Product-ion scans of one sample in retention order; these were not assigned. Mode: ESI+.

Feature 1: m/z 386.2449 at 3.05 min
{"peakList": [[100.114,0.074],[123.062,0.067],[136.075,0.083],[136.972,0.074],[138.090,0.206],[154.121,0.330],[154.984,0.335],[155.120,0.060],[165.049,0.083],[170.116,0.471],[171.151,0.069],[172.994,0.118],[173.033,0.125],[185.165,0.323],[186.148,0.157],[188.052,1.000],[189.054,0.411],[190.047,0.115],[200.150,0.090],[205.078,0.836],[213.161,0.194],[214.983,0.139],[233.116,0.060],[234.184,0.148],[243.078,0.092],[248.967,0.058],[303.189,0.085],[321.193,0.069],[326.984,0.106],[336.189,0.102],[356.174,0.092],[359.193,0.085],[370.231,0.226],[370.737,0.060],[374.191,0.074],[386.245,0.725]]}

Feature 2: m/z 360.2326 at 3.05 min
{"peakList": [[103.052,0.081],[107.048,0.058],[110.097,0.068],[131.049,0.094],[138.091,0.444],[139.089,0.051],[149.060,0.080],[154.122,0.295],[155.126,0.063],[170.117,1.000],[171.119,0.194],[171.148,0.315],[172.132,0.042],[172.151,0.070],[186.148,0.411],[187.147,0.049],[198.110,0.049],[199.144,0.274],[200.144,0.053],[210.208,0.053],[211.182,0.056],[213.131,0.047],[215.019,0.042],[253.192,0.061],[261.706,0.049],[273.136,0.043],[277.204,0.110],[282.118,0.044],[322.210,0.056],[323.228,0.070],[336.177,0.061],[344.221,0.082],[344.721,0.046],[346.160,0.063],[352.256,0.095],[360.230,0.048]]}

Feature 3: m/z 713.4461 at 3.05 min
{"peakList": [[100.109,0.085],[109.095,0.089],[138.093,0.060],[154.123,0.073],[310.200,0.111],[393.247,0.080],[410.265,0.094],[413.021,0.082],[458.255,0.082],[503.340,0.078],[547.308,0.053],[547.349,0.114],[579.366,0.385],[580.378,0.094],[620.389,0.082],[687.432,0.094],[713.444,1.000]]}

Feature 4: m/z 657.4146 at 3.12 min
{"peakList": [[100.113,0.352],[142.085,0.048],[185.164,0.227],[186.168,0.047],[210.146,0.079],[211.153,0.043],[213.158,0.163],[213.190,0.056],[214.162,0.062],[241.187,0.037],[313.208,0.031],[326.244,0.114],[327.244,0.046],[340.258,1.000],[341.260,0.291],[342.257,0.077],[439.323,0.126],[440.323,0.043],[453.342,0.702],[454.345,0.194],[657.417,0.040]]}

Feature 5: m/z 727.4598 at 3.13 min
{"peakList": [[100.111,0.080],[186.147,0.048],[336.181,0.065],[458.253,0.052],[517.368,0.042],[561.362,0.051],[593.388,0.165],[594.386,0.092],[727.461,1.000]]}

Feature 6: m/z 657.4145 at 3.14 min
{"peakList": [[100.112,0.481],[101.119,0.062],[102.122,0.076],[128.106,0.049],[134.097,0.045],[167.156,0.066],[171.145,0.093],[185.164,0.348],[186.168,0.088],[187.175,0.061],[199.144,0.109],[210.147,0.148],[213.158,0.340],[214.158,0.040],[236.065,0.064],[309.218,0.064],[326.243,0.596],[327.242,0.205],[328.242,0.069],[332.179,0.040],[340.260,1.000],[341.219,0.040],[341.258,0.296],[439.322,0.480],[439.412,0.054],[440.329,0.217],[441.337,0.153],[445.104,0.071],[445.263,0.047],[453.343,0.793],[454.346,0.251],[455.349,0.101],[488.145,0.061],[657.424,0.049]]}

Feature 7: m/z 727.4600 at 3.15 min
{"peakList": [[194.930,0.080],[312.148,0.080],[336.187,0.057],[349.271,0.052],[424.275,0.071],[516.309,0.055],[562.350,0.071],[593.387,0.314],[595.190,0.073],[595.379,0.082],[691.466,0.052],[695.418,0.050],[701.433,0.055],[727.461,1.000]]}

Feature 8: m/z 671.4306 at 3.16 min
{"peakList": [[100.113,0.480],[101.116,0.108],[102.106,0.036],[128.109,0.035],[130.087,0.030],[187.149,0.043],[199.179,0.175],[210.146,0.096],[211.150,0.043],[212.112,0.044],[224.167,0.034],[226.196,0.036],[227.174,0.232],[228.177,0.053],[229.180,0.034],[309.212,0.042],[340.261,0.146],[354.274,1.000],[355.278,0.231],[356.285,0.060],[391.207,0.035],[445.266,0.059],[453.346,0.160],[454.342,0.091],[467.288,0.065],[467.359,0.756],[468.264,0.036],[468.361,0.233],[469.363,0.045],[654.954,0.036],[671.426,0.068]]}

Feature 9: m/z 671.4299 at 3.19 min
{"peakList": [[100.112,0.616],[142.085,0.048],[196.130,0.148],[199.184,0.058],[210.149,0.146],[211.146,0.074],[227.171,0.222],[228.176,0.052],[241.191,0.084],[264.101,0.076],[340.209,0.170],[340.258,1.000],[341.264,0.258],[342.248,0.060],[354.274,0.590],[355.280,0.172],[356.284,0.050],[452.118,0.074],[453.344,0.586],[454.339,0.142],[467.354,0.186],[468.363,0.144]]}

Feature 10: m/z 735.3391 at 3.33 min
{"peakList": [[100.108,0.037],[114.133,0.037],[123.077,0.036],[138.095,0.041],[149.137,0.055],[154.119,0.101],[170.115,0.084],[188.128,0.036],[304.143,0.046],[318.165,0.061],[322.199,0.084],[350.198,0.054],[430.273,0.065],[469.223,0.068],[472.264,0.050],[474.258,0.046],[493.326,0.036],[507.252,0.051],[535.329,0.043],[589.288,0.040],[671.341,1.000],[672.342,0.373],[673.259,0.031],[673.351,0.086],[674.354,0.037],[701.447,0.083],[702.477,0.064],[703.463,0.052],[733.503,0.153],[735.336,0.389]]}

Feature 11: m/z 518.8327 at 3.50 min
{"peakList": [[100.112,0.980],[101.112,0.068],[139.078,0.057],[146.115,0.150],[156.101,0.593],[171.138,0.054],[201.126,0.089],[210.110,0.617],[211.114,0.072],[212.123,0.059],[227.138,0.617],[228.140,0.094],[240.171,0.081],[240.223,0.081],[245.184,0.111],[246.186,0.133],[328.225,0.414],[329.225,0.135],[333.223,0.089],[338.206,0.157],[339.201,0.076],[354.233,0.109],[356.215,0.678],[357.221,0.181],[358.224,0.089],[405.769,1.000],[406.271,0.492],[406.770,0.157],[407.273,0.089],[421.236,0.118],[424.176,0.094],[483.226,0.061],[483.314,0.366],[484.317,0.129]]}

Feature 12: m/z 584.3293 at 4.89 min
{"peakList": [[122.056,0.030],[135.064,0.044],[161.036,0.046],[161.059,0.065],[179.116,0.064],[201.992,0.038],[215.096,0.056],[222.119,0.058],[223.128,0.070],[224.134,0.045],[237.144,0.091],[240.208,0.042],[256.130,0.063],[274.144,0.158],[275.142,0.029],[291.166,0.034],[299.126,0.032],[314.149,0.040],[315.187,0.095],[316.198,0.038],[344.193,0.177],[345.195,0.096],[351.210,0.044],[419.244,0.030],[426.241,0.092],[427.248,0.079],[448.240,0.039],[454.230,0.063],[472.235,0.029],[553.226,0.044],[581.383,0.029],[584.329,1.000]]}

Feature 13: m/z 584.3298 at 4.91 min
{"peakList": [[122.058,0.042],[159.037,0.029],[161.056,0.043],[199.109,0.063],[217.197,0.045],[222.118,0.063],[223.128,0.072],[237.067,0.057],[237.145,0.030],[274.145,0.073],[275.144,0.033],[301.020,0.044],[306.125,0.045],[313.151,0.059],[315.189,0.415],[316.155,0.031],[316.196,0.061],[344.196,0.215],[426.239,0.088],[432.247,0.044],[436.344,0.048],[448.248,0.037],[454.153,0.062],[454.228,0.086],[581.385,0.047],[582.296,0.033],[584.330,1.000]]}

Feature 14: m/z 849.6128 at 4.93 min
{"peakList": [[189.039,0.067],[291.161,0.033],[309.169,0.176],[310.175,0.063],[315.187,0.033],[327.183,0.482],[328.187,0.132],[329.164,0.032],[329.198,0.035],[345.141,0.032],[345.195,0.523],[346.197,0.135],[353.264,0.055],[364.202,0.040],[369.269,0.049],[579.317,0.072],[579.391,1.000],[580.399,0.391],[581.395,0.188],[582.387,0.060],[584.323,0.053],[807.975,0.033]]}

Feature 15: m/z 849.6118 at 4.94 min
{"peakList": [[171.033,0.046],[189.043,0.048],[207.056,0.048],[309.173,0.242],[310.178,0.048],[327.184,0.597],[328.184,0.086],[345.193,0.357],[346.197,0.107],[347.202,0.033],[441.243,0.031],[579.064,0.032],[579.288,0.041],[579.392,1.000],[580.396,0.364],[580.449,0.044],[581.398,0.078],[582.399,0.033]]}

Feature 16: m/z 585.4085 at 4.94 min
{"peakList": [[163.146,0.041],[201.991,0.038],[222.120,0.038],[225.165,0.053],[231.993,0.044],[235.133,0.042],[256.132,0.033],[274.145,0.042],[313.145,0.042],[313.174,0.042],[313.218,0.032],[315.189,1.000],[316.190,0.228],[317.044,0.045],[317.192,0.062],[331.172,0.031],[333.202,0.046],[344.194,0.074],[345.171,0.054],[426.245,0.047],[433.243,0.053],[436.335,0.050],[448.239,0.063],[454.227,0.061],[565.403,0.037]]}

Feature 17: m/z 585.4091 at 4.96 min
{"peakList": [[159.042,0.074],[313.215,0.040],[315.190,1.000],[316.194,0.258],[436.339,0.034],[454.220,0.047],[565.402,0.056]]}

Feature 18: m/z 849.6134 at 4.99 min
{"peakList": [[189.043,0.056],[207.055,0.033],[309.173,0.254],[310.175,0.043],[327.184,0.447],[328.185,0.052],[345.194,0.299],[346.197,0.048],[579.393,1.000],[580.395,0.326],[581.396,0.074]]}

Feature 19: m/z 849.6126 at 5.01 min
{"peakList": [[171.031,0.034],[189.041,0.038],[207.053,0.035],[309.173,0.227],[310.173,0.056],[327.183,0.405],[328.186,0.079],[345.194,0.365],[346.197,0.063],[579.393,1.000],[580.396,0.330],[581.397,0.096]]}

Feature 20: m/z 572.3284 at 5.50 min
{"peakList": [[167.102,0.084],[210.147,0.065],[301.154,0.198],[302.157,0.097],[303.105,0.078],[316.151,0.052],[322.159,0.069],[345.169,0.065],[363.185,0.091],[364.193,0.067],[415.217,0.345],[459.242,0.099],[460.261,0.054],[487.314,0.082],[529.302,0.065],[572.330,1.000]]}

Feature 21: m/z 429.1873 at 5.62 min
{"peakList": [[107.085,0.077],[161.096,0.149],[162.099,0.125],[185.128,0.059],[243.102,0.092],[316.196,0.077],[353.230,0.055],[367.226,0.280],[429.187,1.000]]}

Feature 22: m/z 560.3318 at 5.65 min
{"peakList": [[131.046,0.042],[171.150,0.057],[172.133,0.069],[173.135,0.040],[182.116,0.071],[185.125,0.049],[200.128,0.062],[201.131,0.111],[218.139,0.069],[221.190,0.044],[232.155,0.037],[263.151,0.050],[293.208,1.000],[294.210,0.099],[295.216,0.032],[315.197,0.036],[319.197,0.037],[378.282,0.050],[533.344,0.044],[560.330,0.281]]}

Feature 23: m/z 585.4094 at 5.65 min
{"peakList": [[137.059,0.067],[137.096,0.046],[204.104,0.055],[249.044,0.067],[263.137,0.063],[293.103,0.055],[294.213,0.069],[311.129,0.067],[315.189,1.000],[316.194,0.242],[317.206,0.130],[343.151,0.103],[344.111,0.071],[350.190,0.057],[355.208,0.046],[377.203,0.113],[383.194,0.097],[384.194,0.101],[507.293,0.073],[579.313,0.069],[582.315,0.172],[583.324,0.155]]}

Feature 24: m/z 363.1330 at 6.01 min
{"peakList": [[107.087,0.107],[133.106,0.076],[136.082,0.072],[183.182,0.082],[215.186,0.092],[240.038,0.072],[273.099,0.049],[291.113,0.154],[317.949,0.080],[361.238,0.080],[363.134,1.000]]}

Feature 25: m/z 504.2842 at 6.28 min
{"peakList": [[357.177,0.048],[446.272,0.101],[504.284,1.000]]}

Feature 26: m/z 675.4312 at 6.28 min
{"peakList": [[181.110,0.038],[196.132,1.000],[197.133,0.160],[198.135,0.045],[214.123,0.036],[383.197,0.036],[428.250,0.045],[480.305,0.117],[675.424,0.074]]}

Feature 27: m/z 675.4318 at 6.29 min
{"peakList": [[109.101,0.034],[196.133,1.000],[197.099,0.033],[197.136,0.228],[198.141,0.034],[208.183,0.046],[392.200,0.048],[480.307,0.183],[481.311,0.038],[482.303,0.054]]}

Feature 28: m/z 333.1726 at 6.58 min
{"peakList": [[104.981,0.543],[175.117,0.714],[218.179,0.571],[275.199,0.400],[315.089,0.514],[315.164,1.000],[331.136,0.786],[333.171,0.786]]}

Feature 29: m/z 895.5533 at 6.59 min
{"peakList": [[315.166,0.062],[895.552,1.000]]}

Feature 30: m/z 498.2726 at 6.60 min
{"peakList": [[185.126,0.073],[201.122,0.081],[213.169,0.059],[253.192,0.051],[299.202,0.081],[300.207,0.087],[316.165,0.069],[381.209,0.101],[441.223,0.101],[496.285,0.057],[496.329,0.085],[498.273,1.000]]}

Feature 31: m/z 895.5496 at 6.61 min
{"peakList": [[196.132,0.045],[315.165,0.057],[333.164,0.063],[501.277,0.038],[580.155,0.109],[583.158,0.052],[895.548,1.000]]}

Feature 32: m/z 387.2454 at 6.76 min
{"peakList": [[95.086,0.042],[109.098,0.035],[114.093,0.084],[125.029,0.092],[126.036,0.039],[138.037,0.117],[147.115,0.061],[149.132,0.036],[166.067,0.065],[180.080,0.042],[192.084,0.071],[274.161,1.000],[275.164,0.203],[276.162,0.032],[387.242,0.129]]}

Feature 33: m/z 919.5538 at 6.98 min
{"peakList": [[185.133,0.061],[213.154,0.127],[267.120,0.089],[269.231,0.104],[270.231,0.165],[291.206,0.472],[292.212,0.251],[351.225,0.614],[352.231,0.274],[411.250,0.398],[412.254,0.254],[453.851,0.094],[470.261,0.069],[471.270,1.000],[472.274,0.340],[473.264,0.061],[677.975,0.107]]}

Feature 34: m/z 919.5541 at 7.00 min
{"peakList": [[269.225,0.284],[291.180,0.191],[291.211,0.414],[351.232,0.309],[352.232,0.241],[411.251,0.389],[469.255,0.173],[471.272,1.000],[472.274,0.414],[677.982,0.216],[789.993,0.253],[892.032,0.235]]}

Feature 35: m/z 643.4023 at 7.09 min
{"peakList": [[207.138,0.036],[263.074,0.046],[323.197,0.036],[326.194,0.036],[341.127,0.075],[341.178,1.000],[342.180,0.247],[343.176,0.038],[343.197,0.089],[344.183,0.042],[359.189,0.121],[360.194,0.122],[372.125,0.062],[379.236,0.044]]}

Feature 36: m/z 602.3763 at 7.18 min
{"peakList": [[141.023,0.073],[210.149,0.087],[222.115,0.047],[250.146,0.077],[285.156,0.069],[291.163,0.061],[303.167,0.091],[304.165,0.051],[312.241,0.055],[318.165,0.067],[321.240,0.057],[335.190,0.107],[341.178,0.049],[350.174,0.047],[375.228,0.241],[376.230,0.095],[417.233,0.341],[418.236,0.095],[461.304,0.077],[489.287,0.081],[490.293,0.091],[500.227,0.055],[602.377,1.000]]}

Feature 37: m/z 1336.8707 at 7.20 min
{"peakList": [[439.378,0.043],[614.442,0.063],[967.690,0.046],[969.716,0.039],[1081.602,0.046],[1336.874,1.000]]}

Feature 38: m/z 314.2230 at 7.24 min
{"peakList": [[100.078,0.020],[196.207,0.015],[202.912,0.022],[217.194,0.023],[314.224,1.000]]}

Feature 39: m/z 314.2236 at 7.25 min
{"peakList": [[93.072,0.027],[100.139,0.016],[133.097,0.017],[161.133,0.013],[213.122,0.015],[235.208,0.011],[245.222,0.011],[281.252,0.011],[312.253,0.010],[314.223,1.000]]}

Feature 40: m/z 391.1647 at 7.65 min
{"peakList": [[135.049,0.037],[187.141,0.051],[226.034,0.042],[236.100,0.073],[331.198,0.065],[391.164,1.000]]}

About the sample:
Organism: Alcyonacea (coral)
MS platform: maXis 4G
Preparation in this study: Extracts analysed on a maXis 4G Q-TOF mass spectrometer.
Method: maXis 4G, LC-MS/MS
Material: coral extract
Project: SIO coral
